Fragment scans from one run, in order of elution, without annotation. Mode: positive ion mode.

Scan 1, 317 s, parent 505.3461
m/z,Intensität
119.0877,69
121.1017,48
133.1036,65
145.1018,100
147.1168,77
159.1186,94
161.1351,37
162.1368,42
173.1360,77
175.1501,55
185.1349,51
187.1501,91
189.1640,54
199.1514,79
203.1441,42
213.1641,44
217.1612,64
231.1762,47
233.1560,63
245.1559,38
451.3186,42
503.3059,47

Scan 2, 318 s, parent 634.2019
m/z,Intensität
148.0068,2
395.2577,2
484.2516,3
502.2605,7
518.2312,3
520.2719,8
534.2196,2
536.2355,100
537.2406,36
538.2421,6
554.2456,11

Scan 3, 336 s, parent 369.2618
m/z,Intensität
109.1046,5
147.1176,5
367.2468,12
369.2622,100

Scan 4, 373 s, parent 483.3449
m/z,Intensität
126.0207,6
133.1018,3
135.1200,4
147.1175,4
149.0942,4
159.1178,7
161.1349,3
175.1115,4
175.1537,5
201.1645,5
211.1496,3
339.2659,3
464.2795,11
483.3447,100

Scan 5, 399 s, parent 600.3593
m/z,Intensität
126.0242,5
148.0040,3
161.1342,2
338.2570,4
463.2688,6
464.2740,5
486.2612,7
487.2610,3
504.2815,6
547.2983,4
559.3334,9
560.3352,3
561.3127,3
565.3032,5
566.3048,2
575.2869,9
577.3423,100
578.3431,35
579.3501,5
595.3543,32
596.3599,9
597.3647,2

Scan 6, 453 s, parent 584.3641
m/z,Intensität
357.7498,2
543.3367,5
561.3482,100
562.3509,39
563.3517,5
579.3573,43
580.3601,16
581.3666,3

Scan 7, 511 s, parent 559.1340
m/z,Intensität
223.0646,9
224.0628,5
225.0624,10
226.0430,5
227.0384,5
285.0156,6
286.0078,6
300.0687,6
301.0627,12
355.0818,5
357.0692,14
559.1337,100

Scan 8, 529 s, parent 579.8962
m/z,Intensität
87.0455,100
203.1280,31

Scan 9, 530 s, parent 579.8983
m/z,Intensität
87.0451,100
117.0926,20
559.3683,19
559.8797,36

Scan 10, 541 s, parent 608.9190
m/z,Intensität
87.0458,100
145.0883,21
175.1339,10
203.1293,14
341.2019,13
588.3849,33
588.8940,16

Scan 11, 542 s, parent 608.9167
m/z,Intensität
87.0463,100
184.8919,10
203.1291,14
475.2914,14
588.3913,34
588.8942,21
607.2913,26

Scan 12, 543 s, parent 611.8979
m/z,Intensität
87.0464,44
183.0199,4
301.1660,4
588.3931,12
588.8989,8
611.8967,100

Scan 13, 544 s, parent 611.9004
m/z,Intensität
87.0454,28
158.9659,5
203.1308,7
311.2954,4
475.2927,6
588.3864,9
588.8883,5
589.3917,6
591.3776,5
611.8962,100

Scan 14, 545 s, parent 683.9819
m/z,Intensität
89.0613,34
133.0890,100
166.0960,16
177.1154,55
377.2175,18
522.7688,16

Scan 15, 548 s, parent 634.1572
m/z,Intensität
133.0884,7
223.0664,15
225.0594,8
226.9522,8
285.0203,5
286.0177,6
287.0105,7
299.0630,6
301.0654,13
355.0731,5
356.0740,7
357.0743,24
358.0747,15
359.0345,7
362.0263,5
373.1055,7
374.1030,7
432.0862,5
631.4075,6
634.1592,100

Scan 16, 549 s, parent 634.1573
m/z,Intensität
158.9705,7
223.0645,12
225.0592,10
226.9553,12
287.0074,7
299.0646,10
301.0651,12
302.0620,8
356.0807,11
357.0793,14
358.0709,16
359.0710,9
361.0290,7
374.1046,7
432.0933,6
631.4277,8
632.4119,8
634.1607,100

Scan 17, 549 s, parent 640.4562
m/z,Intensität
89.0616,89
115.0759,45
133.0875,100
144.0784,51
166.0940,50
177.1160,54
542.2565,48

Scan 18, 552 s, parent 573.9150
m/z,Intensität
87.0467,41
89.0621,90
133.0892,100
177.1158,92
184.8947,40
188.1048,34
221.1423,31

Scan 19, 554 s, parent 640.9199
m/z,Intensität
87.0452,32
117.0946,4
203.1341,5
341.1991,3
359.2098,3
417.2582,5
475.2910,3
591.3786,7
617.4116,8
617.9124,7
618.4261,5
640.9171,100

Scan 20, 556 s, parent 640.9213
m/z,Intensität
87.0458,16
203.1311,8
390.8611,3
417.2471,3
475.2912,4
533.3422,5
617.4094,5
617.9140,6
640.9204,100

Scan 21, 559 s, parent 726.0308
m/z,Intensität
117.0941,100
133.0905,55
157.1063,60
203.1322,67
226.9542,61
233.1789,78
393.3080,91
505.3299,56

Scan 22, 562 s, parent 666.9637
m/z,Intensität
87.0455,100
90.9801,8
117.0951,13
145.0907,9
203.1323,17
622.0372,12
623.0407,10
646.4257,13

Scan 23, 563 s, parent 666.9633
m/z,Intensität
87.0460,100
117.0920,22
145.0883,14
203.1277,15
226.9532,7
233.1821,7
261.1747,15
319.2179,7
341.2025,10
417.2511,8
646.4388,30
646.9342,8
649.4153,8

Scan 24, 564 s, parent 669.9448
m/z,Intensität
87.0463,24
88.0489,3
145.0921,2
203.1308,7
261.1733,3
341.2007,2
359.2167,2
399.2358,2
417.2533,6
418.2477,2
475.2945,2
591.3827,3
622.0450,4
623.0438,2
646.4401,6
647.4343,3
669.9406,100

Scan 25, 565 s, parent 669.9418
m/z,Intensität
87.0454,34
99.0817,2
145.0933,2
200.1228,2
203.1307,4
341.2022,3
417.2533,3
490.8225,2
515.3259,2
533.3354,2
622.0325,2
646.4373,6
646.9382,6
647.4350,2
647.9419,2
650.4214,2
669.9414,100

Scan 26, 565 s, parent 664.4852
m/z,Intensität
87.0455,100
88.0494,6
117.0937,11
145.0880,7
175.1367,8
203.1317,22
233.1754,6
341.1977,8
399.2426,6
417.2497,7
475.2964,12
622.0435,6
646.9282,5

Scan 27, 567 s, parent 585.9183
m/z,Intensität
99.0828,43
157.1258,67
184.8881,32
252.8828,35
565.3989,62
582.8805,100
583.3743,40

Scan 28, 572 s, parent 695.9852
m/z,Intensität
87.0472,100
117.0934,20
145.0878,11
158.9659,12
175.1323,9
200.1261,10
203.1312,26
226.9585,19
261.1729,11
692.4700,10

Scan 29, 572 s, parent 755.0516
m/z,Intensität
87.0487,33
117.0934,100
157.1235,35
175.1358,75
186.1273,46
233.1782,44
331.2171,48
505.3442,38
621.4275,52
737.5164,32

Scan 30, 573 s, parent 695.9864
m/z,Intensität
87.0460,100
88.0494,8
117.0940,13
145.0889,8
175.1393,7
200.1243,8
203.1310,23
216.9247,7
226.9565,6
255.1633,9
261.1781,9
319.2168,5
341.1957,5
675.4566,19
675.9637,12
676.4686,6
676.9749,6
693.4702,5

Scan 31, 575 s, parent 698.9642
m/z,Intensität
81.0324,2
87.0457,30
88.0486,3
145.0902,4
200.1258,5
203.1329,7
226.9576,3
229.1499,2
233.1812,2
261.1792,2
319.2163,2
341.1957,2
359.2162,2
417.2513,3
475.2963,3
518.8204,1
591.3765,2
646.4531,1
675.4620,5
675.9626,4
676.4615,2
698.9656,100

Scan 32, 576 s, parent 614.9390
m/z,Intensität
87.0455,30
99.0803,29
157.1290,51
233.1805,14
594.4197,21
611.3995,38
611.9001,100
612.4040,18

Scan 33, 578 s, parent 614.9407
m/z,Intensität
99.0831,39
140.0721,24
157.1263,62
158.9680,25
216.9277,21
344.8247,27
594.4182,34
594.9195,35
611.4032,42
611.9002,100
612.4091,65
612.9141,18
613.3892,20

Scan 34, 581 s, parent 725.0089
m/z,Intensität
87.0465,100
117.0952,17
145.0886,12
200.1307,10
203.1326,34
261.1732,14
515.3330,9
591.3773,13

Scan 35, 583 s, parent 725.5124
m/z,Intensität
81.0338,8
87.0465,100
117.0919,6
118.0976,5
145.0886,6
158.9642,5
175.1395,13
203.1312,19
226.9558,5
229.1471,6
261.1765,12
359.2127,5
417.2599,10
475.2943,5
533.3442,5
704.4802,19
704.9899,8
707.4675,6

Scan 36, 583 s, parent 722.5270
m/z,Intensität
87.0459,100
115.0779,8
117.0957,31
145.0883,19
157.1299,8
175.1360,23
200.1280,16
203.1328,33
204.1375,7
261.1737,23
341.1984,9
417.2541,10
704.4977,17

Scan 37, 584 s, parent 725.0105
m/z,Intensität
87.0461,100
88.0492,5
117.0929,9
145.0891,8
157.1296,4
175.1382,9
200.1268,9
203.1332,29
233.1772,4
261.1727,9
309.2844,5
319.2193,9
341.2006,6
359.2103,6
399.2475,4
417.2556,7
515.3235,4
649.4261,6
704.4838,10
704.9957,6
707.4688,4
725.0123,4

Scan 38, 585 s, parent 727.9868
m/z,Intensität
81.0304,2
87.0463,30
145.0886,4
200.1278,2
203.1322,6
226.9567,2
229.1491,2
261.1745,3
417.2570,3
475.2980,2
533.3372,2
591.3828,2
649.4250,2
704.4861,5
704.9866,3
705.4830,2
724.8224,5
725.1658,6
725.5020,3
725.8328,3
726.1683,2
727.9875,100

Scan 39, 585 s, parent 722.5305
m/z,Intensität
81.0336,4
87.0461,100
88.0511,5
117.0944,7
145.0891,12
157.1276,8
175.1368,10
200.1250,9
203.1326,24
204.1363,5
226.9532,5
233.1789,5
261.1736,9
319.2162,4
341.1996,8
399.2406,4
417.2551,7
475.2932,7
533.3435,4
704.4803,5
704.9868,3
707.4695,4

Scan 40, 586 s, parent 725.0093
m/z,Intensität
87.0461,100
88.0499,7
117.0949,15
145.0916,12
175.1374,8
200.1264,6
203.1331,27
204.1340,6
229.1500,4
233.1808,5
261.1752,7
341.1985,7
359.2146,4
399.2514,5
417.2568,5
475.2988,7
515.3305,4
533.3421,5
704.4775,9
704.9811,7
707.4604,5
708.4670,4

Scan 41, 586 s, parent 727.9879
m/z,Intensität
81.0324,2
87.0463,24
145.0887,4
200.1260,6
203.1331,11
261.1747,2
341.2004,2
359.2121,3
417.2587,3
457.2775,2
533.3395,3
704.4818,5
704.9814,3
705.5010,2
707.4620,2
724.8239,6
725.0063,2
725.1693,5
725.5004,8
725.8489,5
726.1750,2
727.9894,100

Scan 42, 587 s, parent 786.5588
m/z,Intensität
87.0452,5
117.0943,5
157.1082,3
175.1401,4
186.1291,6
226.9577,4
233.1774,3
389.2542,8
447.3019,9
505.3486,8
506.3501,3
563.3807,6
621.4305,4
679.4717,4
737.5118,6
783.2205,3
783.5397,5
783.8981,13
784.2215,4
784.5461,4
786.5561,100

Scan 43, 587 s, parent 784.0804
m/z,Intensität
87.0471,38
115.0789,25
117.0925,82
157.1257,35
175.1363,100
176.1402,38
186.1291,57
226.9562,38
233.1817,59
389.2612,43
447.3073,53
448.3040,32
505.3514,56
621.4272,41
680.4761,29
737.5165,30
781.5293,43

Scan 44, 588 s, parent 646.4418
m/z,Intensität
99.0817,5
157.1259,16
226.9597,3
242.8569,3
429.2913,3
623.4411,9
623.9291,4
646.4401,100

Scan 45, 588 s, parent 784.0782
m/z,Intensität
117.0944,100
157.1071,29
157.1281,39
175.1379,31
186.1317,29
226.9568,59
233.1787,33
447.3009,49
505.3434,30
563.3884,38
621.4326,38
737.5220,34

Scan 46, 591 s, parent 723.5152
m/z,Intensität
81.0319,8
87.0460,100
99.0840,8
117.0945,9
145.0930,7
175.1350,9
200.1283,12
203.1350,39
216.9254,14
229.1461,9
233.1832,8
255.1649,7
291.2265,8
319.2221,8
341.2027,10
359.2138,8
475.2917,7
484.7518,8
649.4192,9

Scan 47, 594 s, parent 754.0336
m/z,Intensität
81.0323,5
87.0463,100
99.0830,3
115.0768,4
117.0934,14
145.0896,8
157.1277,5
175.1385,8
200.1291,7
203.1328,33
226.9599,6
229.1499,4
258.1696,3
261.1767,13
319.2214,4
341.1974,6
417.2546,3
457.2820,4
475.3021,5
573.3727,3
733.5133,10
734.0052,9

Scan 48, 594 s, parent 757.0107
m/z,Intensität
87.0468,33
88.0490,1
145.0891,1
200.1259,3
203.1321,10
229.1493,2
261.1766,3
319.2185,2
341.2031,2
359.2109,1
399.2393,3
417.2536,4
418.2566,1
457.2803,2
475.2994,2
533.3359,1
707.4639,1
733.4966,5
734.0026,3
734.5219,2
754.0375,2
757.0111,100

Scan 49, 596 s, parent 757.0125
m/z,Intensität
87.0463,24
88.0494,2
117.0957,2
145.0892,3
200.1270,5
203.1339,7
226.9568,1
258.1713,2
261.1761,4
341.2021,2
359.2169,2
399.2485,2
417.2591,3
418.2601,2
457.2877,1
475.3014,2
533.3309,2
591.3853,2
649.4240,1
733.5056,2
734.0130,3
757.0112,100

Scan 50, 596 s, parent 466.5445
m/z,Intensität
89.0614,4
184.8963,3
466.5456,100

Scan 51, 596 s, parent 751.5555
m/z,Intensität
81.0330,5
87.0462,100
117.0944,17
145.0905,8
175.1378,16
200.1277,13
203.1335,36
229.1468,5
233.1794,11
261.1794,11
262.1908,5
319.2182,12
341.2000,7
399.2446,5
417.2510,8
418.2607,9
457.2867,6
534.3412,5
631.4130,5
747.4973,5
748.5053,11
749.5099,5

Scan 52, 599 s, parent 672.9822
m/z,Intensität
115.0798,18
117.0955,23
157.1265,69
215.1731,27
352.8431,33
652.4694,14
652.9647,21
669.4492,100
669.9444,88
670.4482,52

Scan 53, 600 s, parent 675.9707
m/z,Intensität
87.0448,4
99.0843,6
157.1256,12
216.9288,5
371.2491,7
429.2894,3
652.4534,9
652.9735,6
653.4688,5
675.9624,100

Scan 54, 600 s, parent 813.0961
m/z,Intensität
117.0935,100
157.1115,34
175.1398,43
186.1259,35
233.1828,52
387.2492,20
389.2603,32
447.2998,45
448.3041,22
505.3524,44
563.3911,36
679.4642,48
737.5212,30
738.5193,23
796.5493,26

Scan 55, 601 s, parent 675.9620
m/z,Intensität
87.0483,5
99.0818,4
157.1268,13
215.1664,3
216.9273,3
652.4623,7
652.9611,8
653.4630,4
675.9632,100

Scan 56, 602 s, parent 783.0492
m/z,Intensität
87.0461,100
117.0927,21
145.0898,14
175.1398,21
200.1260,26
203.1330,25
226.9550,16
233.1821,21
261.1796,21
359.2180,15
779.5433,20
780.5323,13

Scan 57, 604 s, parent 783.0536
m/z,Intensität
81.0329,8
87.0459,100
88.0498,7
99.0830,7
117.0943,17
145.0910,10
157.1256,6
175.1354,8
200.1255,15
203.1323,31
226.9553,5
229.1479,9
233.1819,6
261.1751,14
341.1995,6
417.2585,7
429.2934,5
515.3314,6
762.5291,8
763.0361,10
780.5226,5
783.0626,6

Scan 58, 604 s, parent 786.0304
m/z,Intensität
81.0320,2
87.0465,25
117.0935,2
145.0885,2
157.1255,2
200.1275,4
203.1322,8
226.9582,2
229.1488,2
261.1774,4
341.2035,3
417.2544,2
475.2994,2
533.3483,2
649.4316,2
762.5248,2
783.0615,2
783.5538,4
783.8886,2
784.0410,2
784.2197,2
786.0325,100

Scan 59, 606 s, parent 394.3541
m/z,Intensität
90.9798,5
134.0995,10
135.1024,3
158.9672,6
322.2602,14
323.2682,7
394.3546,100

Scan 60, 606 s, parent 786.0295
m/z,Intensität
87.0465,21
117.0939,2
145.0909,4
200.1277,4
203.1336,8
204.1389,1
229.1478,2
261.1754,2
319.2176,2
341.2010,2
417.2572,2
475.3024,2
649.4226,2
762.5282,2
763.0341,1
765.5151,2
783.0567,2
783.5573,3
783.8921,2
784.0593,1
784.2132,1
786.0313,100

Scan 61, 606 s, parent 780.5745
m/z,Intensität
81.0337,5
87.0464,100
99.0835,6
115.0784,4
117.0925,19
145.0906,11
157.1284,5
175.1374,11
200.1279,7
203.1325,35
204.1351,5
229.1503,6
233.1822,6
258.1708,5
261.1751,13
319.2170,5
417.2499,9
533.3391,7
591.3828,5
707.4646,4
765.4996,5
778.5132,5

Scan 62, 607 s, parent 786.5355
m/z,Intensität
87.0465,49
88.0488,3
99.0822,3
145.0898,6
200.1279,10
203.1337,15
258.1700,3
261.1768,6
399.2443,4
417.2575,5
475.2997,5
515.3315,3
591.3880,3
707.4751,3
762.5295,6
763.0286,5
763.5305,3
765.5235,3
782.8787,3
783.5518,4
784.2040,3
786.5331,100

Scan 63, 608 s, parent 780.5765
m/z,Intensität
81.0322,6
87.0462,100
88.0494,7
99.0837,6
117.0944,18
118.0991,5
145.0897,15
175.1372,8
200.1259,15
203.1324,53
204.1345,12
226.9596,6
229.1470,10
233.1819,12
261.1739,15
341.1998,9
417.2534,9
475.2972,5
515.3246,5
533.3315,5
591.3945,6
762.5350,5

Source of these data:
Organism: Mus musculus
Mass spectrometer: maXis
Preparation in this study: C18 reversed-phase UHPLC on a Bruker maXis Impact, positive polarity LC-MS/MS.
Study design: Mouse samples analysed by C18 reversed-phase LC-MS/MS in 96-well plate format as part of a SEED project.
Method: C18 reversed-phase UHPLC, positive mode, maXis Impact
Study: SEED - select analysis files
